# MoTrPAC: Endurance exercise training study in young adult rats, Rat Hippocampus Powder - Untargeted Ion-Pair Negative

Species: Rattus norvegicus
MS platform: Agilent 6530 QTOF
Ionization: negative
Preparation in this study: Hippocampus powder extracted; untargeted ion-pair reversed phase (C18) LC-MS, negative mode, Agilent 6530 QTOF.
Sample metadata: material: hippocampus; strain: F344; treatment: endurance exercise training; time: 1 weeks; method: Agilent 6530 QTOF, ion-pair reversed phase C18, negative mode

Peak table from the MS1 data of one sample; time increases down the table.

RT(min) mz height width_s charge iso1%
17.38 427.322 3.0e3 8 1 34
17.38 839.491 2.8e3 9 - -
17.38 847.570 1.8e3 12 - -
17.38 783.555 1.7e3 27 - -
17.38 862.625 1.6e3 12 - -
17.38 857.570 1.5e3 5 - -
17.38 1048.470 1.3e3 26 - -
17.38 879.566 1.2e3 19 - -
17.38 879.658 1.2e3 19 - -
17.40 389.309 3.9e3 27 - -
17.40 957.634 2.2e3 38 - -
17.40 469.029 1.9e3 20 - -
17.40 838.558 1.6e3 17 - -
17.40 901.588 1.4e3 31 - -
17.40 760.575 1.2e3 10 - -
17.42 876.553 3.5e3 23 - -
17.42 815.524 1.1e3 19 - -
17.42 758.494 1.0e3 10 - -
17.43 794.581 4.3e3 19 - -
17.43 841.578 3.0e3 31 - -
17.43 878.535 2.3e3 13 - -
17.43 846.556 2.2e3 14 - -
17.43 880.518 1.9e3 18 - -
17.43 513.992 1.2e3 14 - -
17.43 925.560 1.2e3 34 - -
17.45 652.597 3.7e3 32 - -
17.45 402.298 1.3e3 6 - -
17.45 813.587 1.3e3 12 - -
17.45 797.564 1.1e3 7 - -
17.47 795.552 4.8e3 24 - -
17.47 859.549 2.2e3 17 - -
17.47 702.595 2.0e3 28 - -
17.47 725.622 1.9e3 25 - -
17.47 897.634 1.6e3 30 - -
17.48 472.004 2.8e3 20 - -
17.48 944.583 2.2e3 29 - -
